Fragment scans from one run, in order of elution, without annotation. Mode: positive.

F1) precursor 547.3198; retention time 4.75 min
374.225 (8), 387.309 (7), 417.096 (27), 447.298 (13), 459.430 (12), 471.289 (7), 487.243 (22), 489.275 (18), 501.597 (9), 503.395 (13), 511.265 (9), 512.371 (19), 529.244 (100), 530.295 (60).

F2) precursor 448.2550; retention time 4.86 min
97.024 (11), 99.031 (13), 109.100 (10), 115.014 (15), 123.161 (13), 141.030 (12), 157.090 (14), 169.012 (22), 318.165 (33), 371.065 (12), 413.172 (29), 430.256 (29), 431.205 (100), 448.251 (43).

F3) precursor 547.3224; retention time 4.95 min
417.284 (38), 449.105 (10), 459.333 (17), 487.274 (25), 489.339 (12), 501.405 (10), 503.210 (16), 511.314 (17), 512.361 (28), 515.296 (9), 528.667 (29), 529.478 (100), 530.362 (71), 539.011 (10).

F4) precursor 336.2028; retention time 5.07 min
97.064 (66), 101.060 (51), 111.080 (55), 115.077 (39), 123.081 (54), 164.107 (48), 204.138 (38), 220.809 (33), 222.149 (63), 248.207 (38), 272.168 (38), 318.208 (100), 318.252 (42), 331.309 (36).

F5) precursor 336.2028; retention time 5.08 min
96.989 (9), 115.097 (11), 155.096 (7), 157.125 (8), 222.170 (7), 248.273 (8), 262.149 (6), 276.252 (14), 278.157 (9), 285.217 (8), 292.006 (7), 301.253 (7), 318.261 (100), 319.215 (43).

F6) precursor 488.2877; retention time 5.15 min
255.277 (9), 359.266 (13), 377.180 (7), 389.354 (8), 401.237 (8), 412.284 (7), 429.211 (21), 431.333 (18), 443.212 (13), 453.382 (12), 454.226 (16), 471.231 (100), 472.195 (62), 480.837 (73).

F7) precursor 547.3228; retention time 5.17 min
417.306 (42), 459.418 (17), 471.283 (9), 485.295 (9), 487.264 (23), 489.262 (19), 501.418 (11), 503.351 (15), 511.296 (10), 512.389 (20), 528.686 (27), 529.421 (100), 530.299 (91), 538.793 (22).

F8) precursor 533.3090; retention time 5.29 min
359.284 (10), 403.298 (31), 433.282 (12), 445.397 (14), 473.237 (45), 475.192 (28), 487.409 (10), 489.343 (16), 497.344 (11), 498.374 (29), 515.406 (98), 516.326 (69), 522.133 (12), 524.792 (100).

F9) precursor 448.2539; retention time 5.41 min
97.067 (12), 99.056 (14), 109.141 (11), 111.058 (11), 115.043 (16), 123.026 (12), 141.139 (11), 157.067 (15), 169.099 (24), 204.150 (10), 318.189 (30), 413.249 (31), 430.408 (37), 431.235 (100).

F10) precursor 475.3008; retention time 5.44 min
113.072 (7), 123.040 (7), 157.093 (6), 169.199 (3), 171.047 (4), 346.237 (7), 399.246 (9), 401.254 (4), 419.311 (3), 420.378 (9), 425.252 (4), 441.256 (19), 457.411 (8), 459.307 (100).

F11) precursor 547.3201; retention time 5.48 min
303.229 (8), 329.101 (6), 417.332 (27), 449.261 (7), 459.262 (11), 487.301 (20), 489.386 (15), 503.098 (10), 511.336 (11), 512.378 (19), 529.290 (100), 530.321 (67), 538.266 (7), 539.048 (9).

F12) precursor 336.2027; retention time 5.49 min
97.064 (28), 115.075 (34), 121.100 (25), 123.082 (43), 222.148 (58), 276.127 (44), 318.211 (100).

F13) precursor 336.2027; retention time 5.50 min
99.105 (14), 113.144 (11), 115.149 (7), 157.150 (7), 222.161 (14), 248.192 (11), 276.195 (11), 278.252 (13), 290.246 (7), 300.251 (16), 301.205 (18), 308.322 (7), 318.231 (100), 319.131 (62).

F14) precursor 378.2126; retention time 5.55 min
97.042 (34), 99.054 (71), 100.977 (27), 111.011 (26), 113.125 (37), 115.007 (57), 123.140 (24), 141.118 (28), 157.127 (54), 248.035 (42), 318.141 (20), 343.181 (18), 360.267 (100), 361.217 (88).

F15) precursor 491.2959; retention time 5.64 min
111.114 (18), 113.044 (15), 115.124 (16), 123.063 (23), 141.051 (10), 157.010 (22), 362.274 (39), 432.273 (26), 456.440 (11), 457.212 (30), 473.424 (22), 474.379 (100), 475.221 (92), 483.918 (14).

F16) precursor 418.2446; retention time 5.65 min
99.072 (6), 275.254 (9), 305.225 (8), 331.380 (10), 359.288 (18), 361.283 (11), 363.193 (21), 373.294 (11), 375.333 (10), 383.291 (17), 384.229 (11), 401.282 (100), 402.211 (40), 410.716 (7).

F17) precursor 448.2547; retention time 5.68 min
99.065 (12), 109.084 (9), 115.137 (12), 123.063 (13), 141.092 (11), 157.081 (14), 169.036 (23), 318.272 (30), 371.215 (13), 403.395 (9), 413.284 (32), 429.347 (12), 430.360 (30), 431.232 (100).

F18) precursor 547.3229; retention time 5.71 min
347.181 (7), 415.130 (7), 417.310 (23), 447.345 (7), 459.226 (8), 487.138 (20), 489.232 (14), 501.477 (9), 503.326 (13), 511.312 (10), 512.242 (20), 528.592 (24), 529.416 (100), 530.303 (62).

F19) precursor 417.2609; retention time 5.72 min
97.092 (6), 111.049 (7), 113.046 (12), 123.088 (7), 125.083 (5), 141.151 (5), 157.126 (10), 169.105 (6), 341.158 (18), 355.279 (5), 358.327 (6), 383.205 (32), 400.375 (29), 401.249 (100).

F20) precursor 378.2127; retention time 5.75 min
97.116 (38), 99.062 (66), 111.065 (18), 113.149 (44), 115.071 (37), 123.032 (41), 141.135 (30), 157.152 (54), 171.198 (19), 248.234 (49), 318.232 (54), 343.279 (17), 360.305 (100), 361.274 (79).

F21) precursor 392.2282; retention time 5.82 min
97.117 (14), 99.118 (17), 101.111 (9), 111.057 (12), 115.102 (13), 123.126 (8), 149.063 (14), 153.151 (9), 157.093 (24), 356.207 (15), 357.268 (31), 373.440 (17), 374.324 (75), 375.250 (100).

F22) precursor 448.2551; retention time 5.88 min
97.038 (12), 99.017 (16), 113.031 (12), 115.056 (20), 123.023 (14), 141.099 (12), 157.039 (13), 168.999 (27), 318.180 (33), 371.199 (12), 413.220 (28), 429.465 (17), 430.419 (42), 431.225 (100).

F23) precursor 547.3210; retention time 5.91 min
417.338 (16), 433.358 (7), 459.256 (11), 471.435 (6), 473.430 (5), 487.269 (20), 489.401 (10), 501.285 (6), 503.294 (8), 511.056 (5), 512.235 (19), 529.319 (100), 530.389 (67), 538.492 (11).

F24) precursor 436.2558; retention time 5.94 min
97.020 (13), 99.022 (26), 113.089 (13), 122.993 (15), 141.081 (13), 157.080 (24), 321.207 (15), 375.324 (12), 376.184 (18), 401.276 (15), 417.354 (30), 418.324 (90), 419.201 (66), 436.251 (100).

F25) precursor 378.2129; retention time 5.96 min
97.017 (29), 99.079 (33), 101.064 (21), 111.147 (18), 113.031 (28), 115.105 (24), 123.029 (18), 141.137 (14), 157.128 (29), 248.110 (18), 318.150 (21), 360.274 (55), 361.267 (53), 378.217 (100).

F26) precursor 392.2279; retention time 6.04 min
97.076 (18), 99.119 (21), 113.011 (30), 115.121 (14), 123.062 (13), 149.106 (11), 157.041 (20), 280.128 (15), 332.207 (15), 341.249 (14), 357.087 (48), 373.334 (20), 374.318 (79), 375.194 (100).

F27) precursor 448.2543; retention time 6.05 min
99.113 (15), 109.100 (13), 115.011 (18), 123.042 (14), 141.106 (14), 157.148 (13), 169.110 (24), 318.230 (32), 371.097 (16), 403.237 (13), 413.276 (34), 429.377 (13), 430.313 (44), 431.205 (100).

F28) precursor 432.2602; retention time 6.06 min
97.044 (3), 99.110 (4), 111.151 (3), 113.023 (5), 123.037 (4), 127.056 (3), 171.163 (3), 302.219 (3), 355.157 (4), 381.246 (4), 397.215 (13), 413.473 (3), 415.250 (100), 415.887 (3).

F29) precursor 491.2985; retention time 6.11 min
113.075 (16), 115.080 (8), 123.073 (12), 137.117 (8), 157.144 (19), 248.122 (10), 362.255 (41), 401.176 (8), 432.350 (24), 457.284 (26), 473.390 (24), 474.458 (100), 475.293 (71), 483.730 (13).

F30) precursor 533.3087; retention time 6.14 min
255.232 (9), 403.323 (26), 445.397 (22), 459.281 (10), 471.459 (8), 473.327 (42), 475.241 (29), 487.548 (9), 489.513 (11), 497.564 (13), 498.318 (19), 515.457 (100), 516.394 (47), 524.903 (82).

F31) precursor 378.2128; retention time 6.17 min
99.062 (45), 111.130 (25), 113.155 (30), 123.129 (33), 141.107 (18), 157.077 (48), 248.157 (30), 290.171 (11), 318.297 (17), 327.285 (11), 343.343 (14), 359.358 (12), 360.281 (100), 361.226 (65).

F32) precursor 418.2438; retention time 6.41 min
97.060 (6), 99.069 (11), 111.065 (4), 113.149 (6), 123.068 (6), 157.050 (8), 169.058 (4), 341.310 (14), 355.176 (4), 358.248 (5), 382.171 (4), 383.227 (23), 400.424 (32), 401.253 (100).

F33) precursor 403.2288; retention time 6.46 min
273.046 (7), 283.262 (14), 284.313 (3), 329.067 (100), 343.195 (8), 345.221 (3), 347.177 (3), 357.309 (4), 361.256 (8), 367.275 (6), 375.242 (4), 384.472 (5), 385.324 (35), 386.221 (17).

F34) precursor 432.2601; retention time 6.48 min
97.046 (3), 99.134 (4), 111.065 (3), 113.058 (4), 123.100 (3), 169.141 (4), 171.067 (4), 302.226 (3), 355.209 (5), 381.164 (3), 397.235 (10), 413.382 (4), 414.447 (15), 415.267 (100).

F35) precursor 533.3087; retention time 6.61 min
359.184 (9), 403.300 (17), 433.321 (9), 445.398 (13), 473.322 (36), 475.381 (17), 487.411 (9), 497.436 (13), 498.418 (15), 515.374 (100), 516.327 (46), 521.944 (10), 524.762 (51), 525.411 (9).

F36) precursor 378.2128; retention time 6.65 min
97.012 (36), 99.136 (54), 101.123 (22), 111.119 (22), 113.122 (38), 115.103 (36), 141.104 (36), 156.980 (48), 248.185 (38), 290.230 (15), 327.162 (15), 343.146 (19), 360.252 (100), 361.189 (84).

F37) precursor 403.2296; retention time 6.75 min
273.178 (6), 284.289 (5), 315.054 (3), 329.165 (100), 343.196 (6), 345.332 (5), 357.261 (3), 359.273 (3), 361.278 (10), 367.353 (4), 368.304 (2), 384.337 (3), 385.319 (30), 386.229 (17).

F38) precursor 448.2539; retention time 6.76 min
99.038 (23), 115.096 (19), 123.097 (14), 141.079 (18), 157.044 (18), 169.051 (25), 318.190 (34), 371.271 (18), 403.263 (16), 413.205 (38), 429.399 (23), 430.416 (56), 431.220 (100), 439.815 (20).

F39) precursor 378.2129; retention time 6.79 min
95.105 (17), 97.090 (34), 99.005 (55), 111.133 (21), 113.058 (27), 115.017 (33), 141.148 (27), 157.071 (41), 248.243 (30), 318.260 (17), 342.226 (17), 359.389 (20), 360.252 (100), 361.231 (86).

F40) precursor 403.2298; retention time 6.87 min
269.181 (3), 271.262 (3), 273.094 (6), 283.210 (13), 284.256 (4), 328.218 (6), 329.129 (100), 343.154 (5), 357.389 (3), 361.225 (11), 367.245 (3), 384.440 (4), 385.290 (27), 386.238 (14).

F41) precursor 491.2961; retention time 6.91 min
113.034 (11), 123.129 (13), 156.986 (12), 362.204 (22), 392.702 (30), 415.038 (11), 417.198 (8), 432.283 (17), 457.361 (16), 473.359 (24), 474.443 (100), 475.255 (50), 483.243 (10), 483.892 (24).

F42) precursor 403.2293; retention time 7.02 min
123.142 (2), 269.150 (3), 271.261 (2), 273.109 (7), 283.285 (17), 284.276 (5), 329.166 (100), 343.209 (6), 345.180 (3), 357.204 (3), 361.170 (12), 367.371 (4), 385.217 (29), 386.283 (15).

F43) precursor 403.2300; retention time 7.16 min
269.207 (3), 273.141 (6), 283.307 (16), 329.095 (100), 343.188 (6), 345.222 (3), 357.370 (3), 359.315 (2), 361.272 (9), 367.204 (5), 368.247 (2), 384.421 (5), 385.299 (26), 386.216 (12).

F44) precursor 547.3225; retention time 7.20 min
417.139 (19), 433.301 (5), 459.196 (15), 471.357 (7), 485.292 (8), 487.143 (20), 489.296 (9), 503.206 (6), 511.377 (13), 512.366 (10), 528.682 (20), 529.412 (100), 530.360 (72), 538.395 (11).

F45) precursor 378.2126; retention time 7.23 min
99.093 (51), 101.127 (15), 111.124 (17), 113.013 (19), 115.070 (30), 141.180 (16), 157.204 (34), 231.130 (13), 248.202 (23), 318.202 (20), 332.096 (13), 343.119 (18), 360.336 (100), 361.218 (66).

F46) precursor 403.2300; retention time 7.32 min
123.116 (3), 255.183 (3), 273.213 (6), 283.266 (26), 315.241 (3), 329.155 (100), 343.215 (6), 345.056 (3), 357.369 (5), 359.285 (3), 361.298 (11), 367.316 (4), 385.298 (37), 386.301 (17).

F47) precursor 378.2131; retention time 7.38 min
97.078 (33), 99.031 (54), 111.129 (20), 113.042 (24), 115.061 (24), 123.085 (20), 141.132 (19), 157.134 (49), 248.099 (15), 318.285 (23), 343.361 (19), 360.347 (100), 361.215 (78), 369.302 (14).

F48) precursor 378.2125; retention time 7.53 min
97.093 (32), 111.126 (18), 113.038 (21), 115.084 (30), 123.117 (21), 141.039 (23), 157.189 (42), 196.083 (18), 248.058 (28), 318.086 (27), 343.252 (23), 359.314 (18), 360.266 (100), 361.151 (87).

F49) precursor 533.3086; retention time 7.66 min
403.365 (15), 419.242 (10), 433.193 (11), 445.286 (11), 473.317 (30), 475.357 (24), 497.385 (21), 498.363 (11), 514.461 (8), 515.431 (100), 516.315 (46), 522.041 (10), 524.883 (76), 525.529 (9).

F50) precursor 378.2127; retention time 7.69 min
95.113 (13), 99.109 (50), 101.091 (19), 113.123 (27), 115.082 (31), 123.139 (28), 137.178 (12), 157.145 (33), 195.191 (22), 248.199 (29), 318.240 (24), 343.241 (20), 360.292 (97), 361.293 (100).

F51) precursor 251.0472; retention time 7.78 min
109.091 (6), 123.091 (31), 133.162 (5), 137.128 (5), 167.200 (4), 175.107 (16), 177.155 (6), 189.010 (5), 191.156 (17), 195.222 (6), 205.157 (16), 209.166 (37), 215.146 (21), 233.146 (100).

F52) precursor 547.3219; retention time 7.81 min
417.239 (22), 459.384 (20), 485.432 (7), 486.821 (7), 487.434 (16), 489.448 (11), 501.275 (6), 503.372 (10), 511.389 (7), 512.330 (12), 528.745 (20), 529.451 (100), 530.369 (58), 538.496 (13).

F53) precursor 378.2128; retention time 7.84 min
99.120 (57), 101.066 (20), 111.049 (21), 115.049 (37), 123.164 (25), 141.124 (20), 157.044 (48), 195.104 (27), 248.218 (41), 318.179 (23), 332.257 (17), 343.253 (20), 360.261 (100), 361.210 (75).

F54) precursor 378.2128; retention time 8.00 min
97.099 (22), 99.109 (45), 101.122 (31), 113.069 (32), 123.071 (41), 141.078 (24), 157.100 (49), 248.094 (31), 318.159 (36), 342.364 (19), 343.285 (20), 359.346 (31), 360.268 (100), 361.230 (92).

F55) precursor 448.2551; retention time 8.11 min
99.135 (14), 113.045 (12), 115.054 (12), 141.185 (16), 157.056 (16), 169.074 (19), 290.138 (15), 318.176 (29), 371.273 (14), 413.300 (28), 429.651 (17), 430.436 (46), 431.274 (100), 439.888 (11).

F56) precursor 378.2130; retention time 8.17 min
97.096 (24), 98.977 (43), 111.054 (20), 113.026 (24), 115.037 (29), 141.107 (24), 157.137 (35), 195.161 (17), 248.116 (29), 318.324 (17), 343.195 (20), 359.267 (26), 360.273 (100), 361.197 (67).

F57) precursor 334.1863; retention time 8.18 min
97.126 (31), 99.079 (18), 101.087 (30), 113.140 (15), 115.128 (23), 157.105 (22), 167.129 (12), 169.078 (28), 171.046 (22), 204.216 (12), 215.063 (17), 299.099 (13), 316.217 (74), 317.148 (100).

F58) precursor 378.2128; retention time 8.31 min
97.048 (25), 99.046 (51), 111.118 (23), 113.048 (30), 115.054 (35), 123.125 (23), 141.083 (40), 157.082 (38), 195.111 (26), 248.050 (36), 318.275 (21), 343.178 (26), 360.285 (85), 361.222 (100).

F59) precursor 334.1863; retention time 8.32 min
97.078 (22), 99.106 (15), 101.140 (30), 109.085 (15), 111.068 (20), 113.087 (13), 149.138 (15), 157.171 (17), 167.137 (12), 169.220 (20), 171.161 (31), 274.178 (18), 316.294 (56), 317.172 (100).

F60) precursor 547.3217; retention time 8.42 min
415.273 (7), 417.231 (21), 459.418 (10), 484.987 (8), 487.297 (20), 489.321 (18), 501.454 (10), 503.153 (13), 511.461 (12), 512.435 (11), 528.722 (20), 529.497 (100), 530.427 (44), 539.069 (8).

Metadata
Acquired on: LTQ Velos ETD
Sample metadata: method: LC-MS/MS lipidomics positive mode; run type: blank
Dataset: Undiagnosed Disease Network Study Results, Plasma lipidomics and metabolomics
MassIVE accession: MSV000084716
